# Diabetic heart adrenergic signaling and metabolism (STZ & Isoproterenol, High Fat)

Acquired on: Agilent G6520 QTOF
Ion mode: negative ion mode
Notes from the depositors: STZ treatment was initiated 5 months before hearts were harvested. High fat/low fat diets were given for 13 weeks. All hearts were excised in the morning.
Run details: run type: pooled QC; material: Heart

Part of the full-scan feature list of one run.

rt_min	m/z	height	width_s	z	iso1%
0.23	247.034	1.1e3	21	-	-
0.45	565.519	1.5e3	33	1	23
0.50	885.516	9.7e2	25	-	-
0.52	652.465	1.3e3	21	-	-
0.52	442.116	1.3e3	12	-	-
0.53	896.594	1.0e3	55	-	-
0.57	832.479	9.5e2	20	-	-
0.58	849.481	1.5e3	12	-	-
0.58	198.941	8.5e2	8	-	-
0.67	836.518	1.3e3	57	-	-
0.70	676.468	1.4e3	11	-	-
0.72	825.476	1.0e3	23	-	-
0.75	849.493	1.1e3	17	-	-
0.76	834.501	9.7e2	16	-	-
0.76	289.046	9.1e2	20	-	-
0.78	898.588	9.9e2	79	-	-
0.81	716.497	2.2e3	79	-	-
0.85	285.088	1.0e3	6	-	-
0.88	146.017	8.6e2	8	-	-
0.90	848.513	1.4e3	14	-	-
0.93	652.472	1.2e3	13	-	-
0.93	233.030	9.7e2	31	-	-
0.93	820.555	8.8e2	41	-	-
0.96	208.060	1.0e3	55	-	-
0.98	232.989	1.2e3	70	-	-
1.00	285.085	1.3e3	45	-	-
1.00	603.939	8.5e2	23	-	-
1.01	138.932	8.7e2	16	-	-
1.05	717.499	1.1e3	78	-	-
1.05	794.527	1.1e3	65	-	-
1.05	886.522	9.5e2	31	-	-
1.05	834.505	9.2e2	20	-	-
1.05	232.912	8.5e2	41	-	-
1.06	280.223	8.5e2	16	-	-
1.13	703.469	1.0e3	5	-	-
1.23	885.518	1.5e3	67	-	-
1.26	751.514	1.1e3	67	-	-
1.28	677.458	2.3e3	55	-	-
1.31	653.487	8.5e2	8	-	-
1.35	848.543	1.6e3	18	1	53
1.35	636.190	9.3e2	24	-	-
1.36	208.060	9.6e2	32	-	-
1.39	825.481	1.6e3	52	-	-
1.41	676.457	2.0e3	53	-	-
1.41	406.141	1.7e3	88	-	-
1.41	391.272	1.2e3	67	-	-
1.43	442.117	1.7e3	55	-	-
1.46	675.453	4.0e3	52	-	-
1.46	248.961	1.2e3	86	-	-
1.49	678.460	1.2e3	44	-	-
1.49	600.212	1.1e3	75	1	56
1.51	650.548	1.9e3	22	-	-
1.51	833.479	1.0e3	53	-	-
1.51	849.560	1.0e3	15	-	-
1.53	769.521	1.9e3	66	-	-
1.53	679.475	9.4e2	14	-	-
1.53	725.504	9.0e2	16	1	65
1.53	1009.973	8.8e2	95	-	-
1.54	327.218	2.0e3	26	-	-
1.54	750.516	1.7e3	75	1	58
1.54	653.478	8.8e2	14	-	-
1.54	198.945	8.6e2	49	-	-
1.58	824.477	2.8e3	69	-	-
1.58	701.472	2.7e3	51	1	45
1.58	309.208	2.2e3	16	1	33
1.58	846.587	1.8e3	34	1	53
1.58	699.494	1.2e3	36	-	-
1.58	651.545	9.2e2	27	-	-
1.59	848.557	2.3e3	21	-	-
1.59	671.247	1.7e3	6	-	-
1.59	822.552	1.7e3	38	1	60
1.59	697.269	1.5e3	4	-	-
1.59	673.242	1.1e3	4	-	-
1.61	629.505	3.0e3	49	-	-
1.61	445.169	2.5e3	5	-	-
1.61	473.203	1.8e3	8	-	-
1.61	826.470	1.6e3	65	-	-
1.61	742.511	1.5e3	40	-	-
1.61	682.564	1.1e3	77	-	-
1.61	834.485	1.1e3	28	-	-
1.63	195.800	1.7e3	5	-	-
1.63	788.498	1.5e3	60	1	58
1.63	232.990	1.5e3	12	-	-
1.63	850.492	1.2e3	21	1	51
1.63	233.031	1.1e3	33	-	-
1.64	204.902	1.5e3	13	-	-
1.64	246.884	1.3e3	15	-	-
1.64	138.933	1.2e3	17	-	-
1.64	198.882	1.2e3	12	-	-
1.64	180.916	1.1e3	5	-	-
1.64	515.257	9.2e2	8	-	-
1.66	331.088	1.0e3	5	-	-
1.66	174.049	8.6e2	15	-	-
1.68	345.075	4.1e3	9	1	24
1.68	247.031	3.6e3	11	-	-
1.68	188.929	3.3e3	16	-	-
1.68	388.115	1.6e3	8	-	-
1.68	339.018	1.4e3	4	-	-
1.68	503.250	1.1e3	6	-	-
1.68	329.079	1.1e3	11	-	-
